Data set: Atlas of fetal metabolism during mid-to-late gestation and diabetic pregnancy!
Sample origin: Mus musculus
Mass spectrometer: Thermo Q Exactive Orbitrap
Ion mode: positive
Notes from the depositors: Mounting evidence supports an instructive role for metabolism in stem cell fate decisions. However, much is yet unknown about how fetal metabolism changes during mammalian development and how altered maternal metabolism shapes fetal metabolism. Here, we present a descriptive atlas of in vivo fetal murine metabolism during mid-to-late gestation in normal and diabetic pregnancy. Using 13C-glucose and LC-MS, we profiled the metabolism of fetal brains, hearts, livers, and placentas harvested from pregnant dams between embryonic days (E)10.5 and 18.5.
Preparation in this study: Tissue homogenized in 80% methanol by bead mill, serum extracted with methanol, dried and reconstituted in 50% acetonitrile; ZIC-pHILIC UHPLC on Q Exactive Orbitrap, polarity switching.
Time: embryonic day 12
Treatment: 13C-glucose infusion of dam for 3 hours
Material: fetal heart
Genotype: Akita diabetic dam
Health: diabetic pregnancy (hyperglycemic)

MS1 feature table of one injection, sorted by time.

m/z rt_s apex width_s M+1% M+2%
276.1445 396 2.8e4 13 - -
657.2035 396 2.4e4 13 - -
131.0819 396 1.5e4 13 - -
269.0399 400 1.4e5 23 - -
175.0968 400 4.1e4 20 - -
221.0187 400 4.0e4 20 - -
291.0219 400 3.7e4 20 - -
480.1282 400 3.2e4 16 - -
157.0862 400 3.1e4 20 - -
279.1189 400 2.8e4 13 - -
342.2027 400 2.1e4 13 - -
213.1600 400 1.5e4 13 - -
262.1289 403 1.4e5 23 21 -
100.0763 403 3.6e4 69 - -
204.0983 403 3.4e4 20 - -
810.1340 403 3.4e4 20 - -
344.0905 403 3.2e4 13 - -
350.1214 403 2.9e4 13 - -
237.1964 403 2.1e4 26 - -
440.2064 403 1.6e4 16 - -
211.0888 406 2.8e5 29 - -
718.0230 406 7.4e4 22 - -
208.0784 406 7.4e4 25 - -
259.0928 406 5.8e4 22 - -
185.0561 406 5.1e4 19 - -
212.1182 406 4.9e4 35 - -
212.0751 406 4.4e4 29 - -
292.0359 406 3.7e4 22 - -
210.0856 406 3.4e4 19 - -
235.0930 406 3.2e4 16 - -
210.0766 406 3.0e4 16 - -
199.0369 409 2.2e5 29 - -
413.0977 409 2.1e5 19 12 -
408.1441 409 9.4e4 22 - -
176.1285 409 7.6e4 22 - -
270.1188 409 7.2e4 19 - -
309.0423 409 5.8e4 13 - -
720.0199 409 5.2e4 22 - -
286.1494 409 5.1e4 16 - -
716.0259 409 4.9e4 19 - -
286.1150 409 4.7e4 26 - -
435.0797 409 4.4e4 19 - -
313.1758 409 4.2e4 41 - -
167.0706 409 3.7e4 19 - -
194.0101 409 3.4e4 13 - -
238.0925 409 3.3e4 35 - -
289.0492 409 3.1e4 13 - -
330.1300 409 2.4e4 20 - -
403.1325 409 2.4e4 16 - -
155.0453 409 2.2e4 35 - -
227.2122 409 2.1e4 29 - -
244.1911 409 1.9e4 38 - -
159.0516 412 2.9e5 12 - -
148.0970 412 2.8e5 15 - -
322.1068 412 2.5e5 12 - -
175.0604 412 2.3e5 15 - -
206.1335 412 2.2e5 12 - -
231.1181 412 2.0e5 15 - -
212.1302 412 2.0e5 19 - -
157.0499 412 1.9e5 15 - -
186.0968 412 1.9e5 12 - -
147.0654 412 1.6e5 12 - -
212.0588 412 1.6e5 19 - -
388.1078 412 1.5e5 19 - -
232.1216 412 1.4e5 15 - -
304.0868 412 1.4e5 12 - -
129.0550 412 1.4e5 12 - -
220.1181 412 1.1e5 19 - -
574.0955 412 9.2e4 22 - -
313.9835 412 8.9e4 16 - -
188.1034 412 8.7e4 15 - -
340.0476 412 8.3e4 15 - -
120.0791 412 8.1e4 15 - -
226.1093 412 7.4e4 12 - -
203.0917 412 7.3e4 19 - -
85.0292 412 7.3e4 12 - -
111.0446 412 6.9e4 12 - -
264.1081 412 6.9e4 19 - -
394.1280 412 6.3e4 15 - -
248.1130 412 6.2e4 19 - -
203.1233 412 5.7e4 12 - -
212.0157 412 5.4e4 32 - -
212.1369 412 5.1e4 42 - -
179.0408 412 4.7e4 12 - -
504.3243 412 4.6e4 29 - -
212.0788 412 4.5e4 29 - -
384.1502 412 4.2e4 22 - -
266.1237 412 4.2e4 41 - -
446.0540 412 4.1e4 15 - -
448.0509 412 4.1e4 15 - -
281.2671 412 4.0e4 25 - -
299.3059 412 4.0e4 48 - -
257.1499 412 4.0e4 29 - -
177.0439 412 3.9e4 12 - -
80.9486 412 3.8e4 13 - -
79.2292 412 3.8e4 15 - -
244.1183 412 3.7e4 19 - -
254.0698 412 3.7e4 16 - -
387.1117 412 3.5e4 12 - -
444.0569 412 3.4e4 15 - -
